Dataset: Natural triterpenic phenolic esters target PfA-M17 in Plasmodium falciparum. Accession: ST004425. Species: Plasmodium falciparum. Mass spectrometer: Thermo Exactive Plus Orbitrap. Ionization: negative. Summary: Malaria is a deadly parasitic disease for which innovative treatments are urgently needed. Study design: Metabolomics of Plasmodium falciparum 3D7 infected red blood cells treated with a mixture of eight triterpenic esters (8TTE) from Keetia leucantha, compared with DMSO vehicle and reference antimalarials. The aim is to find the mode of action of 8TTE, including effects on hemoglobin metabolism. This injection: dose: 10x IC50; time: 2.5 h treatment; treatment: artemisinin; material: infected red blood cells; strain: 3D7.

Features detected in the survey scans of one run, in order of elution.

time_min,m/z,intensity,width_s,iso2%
18.37,296.222,1.3e6,6,-
18.37,509.321,7.3e5,6,-
18.37,491.347,5.9e5,7,-
18.37,556.357,5.4e5,6,-
18.37,440.300,5.3e5,5,-
18.37,261.196,4.1e5,7,-
18.38,311.196,2.1e6,6,-
18.38,470.311,4.0e5,6,-
18.39,523.337,2.3e6,5,-
18.39,456.295,1.4e6,6,-
18.39,481.326,1.3e6,8,-
18.39,526.337,9.7e5,4,-
18.39,612.420,5.3e5,7,-
18.39,459.295,4.3e5,4,-
18.40,528.352,3.7e6,4,4
18.40,595.394,1.3e6,5,-
18.40,365.243,5.9e5,7,-
18.40,472.326,4.5e5,4,-
18.40,628.415,4.3e5,4,-
18.40,458.311,3.9e5,6,-
18.41,266.139,1.8e6,6,-
18.41,529.383,3.8e5,10,-
18.42,541.384,1.2e6,10,12
18.42,334.178,8.1e5,6,34
18.42,269.194,8.0e5,8,-
18.42,598.441,7.7e5,5,-
18.42,298.210,7.4e5,5,-
18.42,553.384,7.0e5,6,-
18.42,567.399,5.5e5,6,-
18.42,404.225,4.2e5,6,-
18.42,332.222,3.9e5,6,-
18.43,298.209,5.1e5,6,-
18.43,708.550,4.0e5,5,-
18.44,457.399,1.1e6,6,-
18.45,367.295,2.1e6,7,-
18.45,601.405,5.5e5,5,-
18.45,360.291,5.1e5,6,-
18.46,250.180,5.8e5,11,-
18.47,344.243,2.2e6,6,-
18.47,557.378,7.8e5,5,-
18.47,337.285,7.1e5,5,-
18.47,294.243,6.4e5,8,-
18.47,470.330,5.5e5,9,-
18.48,485.321,6.5e5,7,-
18.48,453.332,6.0e5,6,-
18.48,485.358,5.9e5,6,-
18.48,542.415,4.7e5,5,-
18.48,527.441,3.9e5,13,-
18.49,471.342,1.4e6,6,-
18.49,545.379,1.2e6,5,-
18.49,526.420,9.5e5,4,-
18.49,318.190,4.4e5,6,-
18.49,401.300,4.4e5,6,-
18.49,319.214,4.1e5,6,-
18.49,489.353,4.0e5,5,-
18.49,556.394,3.8e5,10,-
18.49,348.199,3.8e5,5,-
18.50,369.311,1.5e6,7,-
18.50,304.192,9.3e5,5,-
18.50,283.238,5.6e5,7,-
18.51,356.206,3.5e6,6,-
18.51,551.368,7.8e5,4,-
18.51,285.181,6.8e5,6,-
18.52,581.415,1.5e6,6,-
18.52,493.363,5.6e5,7,-
18.52,512.405,3.9e5,13,-
18.53,511.373,2.6e6,5,-
18.53,506.358,5.2e5,6,-
18.53,510.342,4.5e5,10,-
18.54,510.389,2.1e6,7,-
18.54,370.258,1.9e6,6,-
18.54,565.420,1.8e6,4,-
18.54,539.368,1.7e6,7,-
18.54,401.337,1.5e6,10,-
18.54,492.331,1.3e6,8,-
18.54,572.409,1.1e6,4,-
18.54,583.467,8.9e5,6,-
18.54,424.305,6.7e5,6,-
18.54,442.316,5.2e5,7,-
18.54,482.347,4.6e5,4,-
18.54,498.342,4.5e5,4,-
18.55,567.472,2.6e6,6,6
18.55,318.183,2.0e6,6,34
18.55,253.167,5.9e5,5,-
18.55,331.238,5.1e5,6,-
18.56,523.373,3.9e6,4,-
18.56,537.389,3.9e5,6,-
18.57,266.175,3.4e6,8,-
18.57,425.337,1.1e6,10,-
18.57,469.363,9.8e5,15,-
18.57,409.342,5.3e5,7,-
18.59,299.149,4.9e5,8,-
18.61,284.149,2.3e6,5,-
18.61,529.347,1.7e6,13,-
18.61,294.206,1.5e6,5,14
18.61,362.217,1.4e6,12,-
18.61,269.186,1.4e6,6,-
18.61,376.232,9.5e5,6,-
18.61,352.188,5.2e5,6,-
18.61,512.321,4.8e5,4,-
18.61,338.173,4.2e5,6,-
18.61,267.170,4.1e5,10,-
18.61,587.462,4.0e5,6,-
18.62,330.191,3.6e6,7,-
18.62,312.217,3.3e6,10,-
18.62,299.196,9.1e5,8,-
18.62,567.436,7.2e5,7,-
18.62,285.189,5.7e5,10,-
18.62,526.337,5.2e5,4,-
18.62,269.222,4.1e5,5,-
18.62,587.425,3.8e5,4,-
18.63,267.159,1.3e6,7,-
18.63,264.159,9.2e5,5,-
18.63,439.316,8.3e5,5,-
18.63,292.154,5.2e5,6,-
18.63,443.384,4.1e5,9,-
18.63,601.441,3.9e5,4,-
18.63,422.290,3.8e5,4,-
18.64,346.239,2.0e6,5,-
18.64,497.394,1.2e6,4,-
18.64,413.300,1.1e6,6,-
18.64,382.306,9.9e5,4,-
18.64,305.186,7.9e5,7,-
18.64,513.389,6.3e5,6,-
18.64,354.300,4.1e5,8,-
18.64,345.243,3.9e5,3,-
18.64,285.169,3.9e5,6,-
18.65,328.175,1.6e6,11,-
18.65,456.295,1.5e6,4,-
18.65,497.431,1.5e6,5,-
18.65,291.170,1.3e6,4,-
18.65,251.175,5.0e5,7,-
18.65,338.269,4.6e5,11,-
18.66,531.399,4.0e6,4,-
18.66,390.284,1.7e6,4,-
18.66,325.212,9.1e5,23,-
18.66,329.288,8.4e5,4,-
18.66,589.477,8.2e5,3,-
18.66,310.165,8.2e5,13,-
18.66,501.353,5.7e5,7,-
18.66,353.047,4.0e5,4,-
18.66,474.306,4.0e5,4,-
18.67,531.436,3.7e6,4,-
18.67,395.290,3.7e6,7,-
18.67,367.295,2.9e6,16,-
18.67,252.159,1.9e6,15,-
18.67,294.217,1.2e6,4,-
18.67,409.305,7.4e5,17,-
18.67,434.310,6.5e5,3,-
18.67,345.274,5.9e5,16,-
18.67,331.223,5.8e5,16,-
18.67,547.430,5.6e5,5,-
18.67,279.159,5.5e5,4,-
18.67,374.253,5.3e5,13,-
18.67,614.472,4.4e5,5,-
18.67,461.358,4.0e5,4,-
18.67,309.181,4.0e5,7,-
18.68,334.222,3.7e6,5,-
18.68,282.147,2.7e6,4,35
18.68,474.353,1.7e6,4,-
18.68,292.176,1.3e6,6,-
18.68,475.337,8.7e5,6,-
18.68,545.379,8.2e5,7,-
18.68,453.332,6.3e5,12,-
18.68,545.451,5.7e5,7,-
18.68,379.295,5.2e5,6,-
18.68,406.279,3.9e5,5,-
18.69,470.322,2.6e6,4,-
18.69,523.373,2.1e6,5,-
18.69,467.311,1.6e6,5,-
18.69,272.149,1.5e6,5,-
18.69,527.368,1.3e6,19,-
18.69,304.175,1.3e6,6,-
18.69,489.353,1.3e6,6,-
18.69,525.389,9.7e5,5,-
18.69,515.368,8.6e5,5,-
18.69,268.227,4.4e5,6,-
18.69,513.316,3.8e5,4,-
18.70,481.326,3.7e6,4,-
18.70,521.357,1.1e6,5,-
18.70,484.337,9.5e5,5,-
18.70,483.342,7.1e5,8,-
18.70,464.311,6.7e5,4,-
18.70,556.394,6.5e5,5,-
18.70,536.368,6.4e5,7,-
18.70,303.191,6.1e5,7,-
18.70,346.183,6.0e5,6,-
18.70,542.379,4.5e5,8,-
18.70,550.384,4.2e5,5,-
18.70,357.274,2.0e6,5,-
18.70,551.368,6.1e5,10,-
18.70,350.232,4.8e5,6,-
18.71,346.222,3.5e6,5,-
18.71,519.342,2.3e6,4,-
18.71,330.227,2.2e6,7,-
18.71,557.378,2.0e6,5,-
18.71,297.170,1.6e6,5,-
18.71,498.353,1.1e6,5,-
18.71,453.368,6.7e5,31,-
18.71,609.409,4.4e5,4,-
18.71,255.159,4.1e5,13,-
18.72,579.399,1.1e6,8,-
18.72,358.203,8.7e5,11,-
18.72,505.326,8.6e5,6,-
18.72,577.383,8.4e5,6,-
18.72,341.207,7.9e5,7,-
18.72,254.211,5.1e5,7,-
18.72,283.202,4.0e5,20,-
18.73,554.378,1.8e6,5,-
18.73,595.394,9.6e5,7,-
18.73,594.409,5.8e5,7,-
18.73,599.389,5.0e5,6,-
18.73,555.363,4.5e5,10,-
18.74,257.186,2.9e6,6,-
18.74,613.404,2.5e6,4,-
18.74,575.368,2.3e6,4,-
18.74,538.384,1.1e6,8,-
18.74,386.326,7.3e5,7,-
18.74,592.394,6.3e5,6,-
18.74,567.363,5.0e5,6,-
18.74,472.149,4.8e5,4,-
18.74,563.440,4.0e5,6,-
18.74,612.420,3.9e5,13,-
18.75,402.209,1.4e6,5,-
18.75,266.211,5.4e5,7,-
18.75,571.394,3.8e5,7,-
18.76,301.212,2.7e6,7,-
18.76,596.425,1.3e6,6,-
18.76,610.404,8.5e5,6,-
18.76,401.213,6.5e5,6,-
18.76,468.342,4.5e5,10,-
18.76,423.285,4.2e5,4,-
18.77,328.284,4.1e6,5,-
18.77,354.263,3.1e6,5,-
18.77,383.290,2.9e6,4,-
18.77,399.285,1.4e6,8,-
18.77,412.305,1.0e6,5,-
18.77,428.300,1.0e6,6,-
18.77,271.202,9.6e5,19,-
18.77,382.258,8.8e5,6,-
18.77,356.279,7.2e5,7,-
18.77,607.394,6.1e5,7,-
18.77,451.316,5.6e5,9,-
18.77,386.253,5.3e5,9,-
18.77,427.316,4.6e5,7,-
18.77,477.368,4.4e5,4,-
18.77,455.347,4.4e5,7,-
18.77,426.285,4.4e5,5,-
18.77,321.217,3.8e5,8,-
18.78,352.248,3.8e6,5,-
18.78,424.305,3.6e6,6,-
18.78,282.170,3.4e6,21,-
18.78,441.332,2.8e6,5,-
18.78,305.172,1.6e6,4,-
18.78,452.300,1.3e6,4,-
18.78,384.274,1.2e6,5,-
18.78,370.222,1.1e6,6,-
18.78,437.300,9.8e5,6,-
18.78,440.300,8.9e5,6,-
18.78,411.321,8.0e5,5,-
18.78,290.196,5.5e5,8,-
18.78,444.295,5.3e5,6,-
18.78,467.347,4.9e5,10,-
18.78,403.295,4.6e5,4,-
18.78,937.237,3.8e5,6,-
18.78,411.293,3.7e5,4,-
18.79,298.165,3.5e6,11,-
18.79,442.316,2.2e6,7,-
18.79,400.305,1.8e6,4,-
18.79,426.321,1.6e6,6,-
18.79,422.290,1.5e6,6,-
18.79,438.284,8.8e5,6,-
18.79,398.253,6.7e5,7,-
18.79,396.274,6.5e5,5,-
18.79,499.410,5.5e5,5,-
18.79,580.430,5.3e5,6,-
18.79,280.155,5.0e5,19,-
18.79,368.279,4.8e5,7,-
18.79,398.289,4.7e5,6,-
18.79,481.363,4.2e5,6,-
18.80,467.107,1.4e6,6,-
18.80,533.430,9.3e5,4,-
18.80,357.311,8.1e5,8,-
18.80,510.389,6.9e5,7,-
18.80,319.214,6.3e5,5,-
18.80,281.222,5.7e5,7,-
18.80,479.347,4.3e5,7,-
18.80,443.311,4.2e5,6,-
18.81,368.243,2.1e6,5,-
18.81,935.221,8.8e5,6,-
18.81,255.170,8.6e5,7,-
18.81,283.238,8.0e5,7,-
18.81,318.227,6.3e5,6,-
18.81,471.306,6.2e5,4,-
18.82,383.254,3.4e6,6,-
18.82,481.399,3.3e6,6,-
18.82,329.207,1.7e6,6,-
18.82,451.352,1.7e6,7,-
18.82,394.294,4.3e5,8,-
18.83,299.149,6.9e5,6,-
18.83,408.274,5.9e5,7,-
18.83,443.319,5.7e5,7,-
18.83,412.269,3.9e5,7,-
18.84,439.316,1.1e6,11,-
18.84,360.291,1.0e6,6,-
18.84,566.451,8.7e5,8,-
18.84,484.374,5.8e5,7,-
18.84,479.383,5.5e5,10,-
18.84,399.357,4.2e5,7,-
18.85,342.191,7.8e5,20,-
18.85,279.159,4.6e5,6,-
18.85,297.170,1.5e6,6,-
18.85,293.186,1.3e6,7,-
18.85,281.186,1.0e6,12,-
18.85,317.207,9.5e5,6,-
18.85,375.277,7.4e5,8,-
18.85,583.431,4.9e5,6,-
18.85,340.284,4.7e5,11,-
18.85,336.194,4.1e5,8,-
18.86,339.300,3.9e6,8,-
18.86,444.331,4.6e5,5,-
18.87,483.415,4.9e5,4,-
18.88,458.311,2.3e6,5,-
18.88,460.326,9.4e5,4,-
18.88,254.211,8.7e5,5,-
18.88,599.425,8.2e5,5,-
18.88,544.366,6.3e5,6,-
18.88,546.363,5.5e5,4,-
18.88,601.477,4.9e5,5,-
18.88,496.374,4.0e5,13,-
18.89,327.227,3.9e6,6,-
18.89,267.207,1.4e6,6,-
18.89,352.188,1.4e6,5,33
18.89,482.358,8.8e5,13,-
18.89,380.206,7.4e5,5,-
18.89,299.185,4.8e5,5,-
18.89,404.263,4.2e5,6,-
18.89,617.436,4.1e5,4,-
18.89,362.217,3.8e5,6,-
18.90,457.399,5.8e5,8,-
18.90,386.290,4.3e5,6,-
18.90,337.285,4.0e5,9,-
18.91,410.289,1.4e6,6,-
18.91,543.399,7.6e5,10,-
18.91,304.212,6.1e5,6,-
18.91,551.404,5.8e5,5,-
18.91,498.342,4.4e5,4,-
18.91,569.451,4.3e5,8,-
18.91,553.456,4.1e5,5,-
18.92,559.394,2.6e6,4,-
18.92,308.258,2.3e6,5,-
18.92,495.342,2.1e6,6,-
18.92,566.388,4.0e5,8,-
18.93,338.269,3.0e6,6,-
18.93,304.167,1.6e6,6,33
18.93,582.482,8.1e5,6,-
18.93,607.467,5.0e5,3,-
18.94,395.290,3.4e6,10,-
18.94,541.384,1.2e6,6,-
18.94,540.400,8.8e5,7,-
18.94,527.404,6.8e5,8,-
18.94,551.368,5.5e5,9,-
18.94,310.191,4.2e5,3,-
18.94,581.451,3.7e5,4,-
18.95,579.399,4.0e6,4,-
18.95,498.389,2.0e6,7,-
18.95,469.326,1.5e6,6,-
18.95,335.209,1.3e6,10,31
18.95,627.420,1.1e6,4,-
18.95,525.389,1.1e6,8,-
18.95,489.353,8.1e5,8,-
18.95,278.152,5.0e5,5,-
18.95,555.472,4.7e5,9,-
18.95,415.352,4.5e5,8,-
18.96,542.415,2.0e6,7,-
18.96,539.368,1.7e6,7,-
18.96,250.216,7.9e5,4,-
18.96,348.199,7.5e5,7,-
18.96,608.426,6.5e5,6,-
18.96,299.196,6.5e5,10,-
18.96,577.431,4.9e5,4,-
18.96,650.509,4.6e5,6,-
18.96,267.170,4.3e5,10,-
18.97,372.218,3.6e6,5,-
18.97,384.238,2.3e6,6,-
18.97,368.315,1.4e6,6,-
18.97,537.352,1.4e6,5,-
18.97,609.409,8.0e5,6,-
18.97,346.177,7.9e5,5,-
18.97,416.225,7.1e5,6,-
18.97,555.363,5.9e5,10,-
18.97,335.196,5.6e5,12,-
18.97,645.457,5.4e5,3,-
18.97,556.347,4.2e5,4,-
18.97,354.191,3.9e5,13,-
18.97,623.498,3.8e5,8,-
18.97,392.204,3.8e5,4,-
18.98,329.243,2.7e6,7,-
18.98,566.415,1.9e6,6,-
18.98,334.249,1.6e6,6,12
